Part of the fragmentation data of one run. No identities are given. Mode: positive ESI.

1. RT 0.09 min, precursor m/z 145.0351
data = [(56.9652, 5), (84.9598, 100), (97.0075, 8), (99.0442, 3), (102.9702, 30), (120.9808, 17), (121.9662, 7), (122.0192, 81)]

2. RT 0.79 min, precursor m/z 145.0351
data = [(56.9652, 5), (84.9597, 100), (97.0076, 7), (99.0440, 5), (102.9702, 31), (120.9807, 17), (121.9661, 5), (122.0191, 79)]

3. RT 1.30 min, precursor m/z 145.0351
data = [(56.9652, 5), (84.9597, 100), (97.0076, 7), (99.0440, 4), (102.9702, 29), (120.9808, 17), (121.9662, 5), (122.0191, 86)]

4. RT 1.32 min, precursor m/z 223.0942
data = [(59.0632, 5), (113.9631, 8), (132.9586, 10), (141.9590, 9), (155.9744, 100), (156.9827, 40), (159.9686, 10), (174.9928, 10), (176.9806, 11), (177.9563, 66), (199.9967, 13), (200.9724, 64), (223.0939, 64)]

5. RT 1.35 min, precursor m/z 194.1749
data = [(58.0656, 26), (135.0439, 100), (176.9717, 6)]

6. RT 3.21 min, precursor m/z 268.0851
data = [(73.0651, 4), (89.0598, 7), (103.0751, 3), (117.0908, 5), (171.0330, 4), (189.0435, 6), (209.0488, 6), (227.0590, 47), (245.0693, 100), (246.0735, 7), (263.0797, 49), (268.0856, 4)]

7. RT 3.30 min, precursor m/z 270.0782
data = [(90.9476, 4), (165.0363, 18), (229.0522, 100), (230.0536, 3), (247.0622, 43)]

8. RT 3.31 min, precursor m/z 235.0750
data = [(56.9653, 9), (57.0295, 4), (57.0703, 10), (63.0068, 4), (78.9694, 5), (84.9596, 7), (171.0328, 48), (189.0433, 100), (207.0540, 34)]

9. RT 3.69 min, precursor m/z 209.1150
data = [(84.9597, 100), (102.9702, 27), (120.9808, 12), (125.9861, 3), (143.9969, 26), (149.0596, 18), (157.9931, 4), (162.0075, 5), (167.9772, 7), (185.9871, 5), (209.1150, 3)]

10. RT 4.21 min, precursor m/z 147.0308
data = [(64.9277, 9), (69.0341, 3), (83.0128, 4), (84.9598, 15), (88.9526, 9), (92.0179, 3), (97.0075, 12), (122.0193, 13), (123.0227, 5), (123.9645, 51), (124.0150, 100), (142.0255, 16)]

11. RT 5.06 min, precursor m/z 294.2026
data = [(55.0547, 6), (55.9503, 4), (71.0858, 5), (83.0856, 7), (93.0700, 8), (95.0854, 12), (109.1011, 9), (121.1009, 11), (135.1168, 6), (171.1382, 8), (173.1307, 5), (177.1645, 7), (179.1430, 6), (275.2010, 8), (294.2038, 100)]

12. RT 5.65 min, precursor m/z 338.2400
data = [(53.9409, 8), (133.0648, 91), (145.1012, 13), (171.1169, 38), (338.2374, 100)]

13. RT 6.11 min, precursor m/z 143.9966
data = [(56.9652, 13), (62.9294, 4), (70.0128, 10), (79.0180, 100), (81.0143, 3), (84.9597, 15), (88.0231, 78), (97.0284, 5), (102.9701, 4), (121.9661, 31), (122.0191, 6)]

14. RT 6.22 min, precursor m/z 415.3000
data = [(60.0869, 3), (73.0074, 3), (102.8862, 4), (103.9789, 3), (114.8415, 5), (119.0855, 15), (131.8839, 4), (415.3030, 100)]

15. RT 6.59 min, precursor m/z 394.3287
data = [(118.0074, 4), (155.0700, 8), (277.3260, 4), (315.9843, 4), (335.1704, 4), (394.3297, 100)]

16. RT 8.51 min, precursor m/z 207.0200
data = [(84.9597, 3), (115.9640, 100), (116.9722, 7), (133.9745, 47), (156.9906, 7), (165.1135, 6), (165.9907, 7), (184.0017, 13)]

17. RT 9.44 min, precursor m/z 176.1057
data = [(82.0525, 39), (86.0178, 26), (95.0602, 42), (134.0712, 100), (135.0789, 33), (135.0913, 32), (136.0863, 28)]

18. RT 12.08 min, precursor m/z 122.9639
data = [(56.9652, 31), (70.0128, 17), (79.0180, 100), (88.0231, 35)]

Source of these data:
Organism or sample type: Homo sapiens
Mass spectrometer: Q Exactive
Study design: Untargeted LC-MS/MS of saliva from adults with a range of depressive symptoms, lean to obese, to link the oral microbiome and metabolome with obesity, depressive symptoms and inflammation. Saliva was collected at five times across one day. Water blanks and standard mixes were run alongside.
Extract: 80% methanol
Material: saliva
Time: 16:00 h
Study: SEED - Saliva Dataset
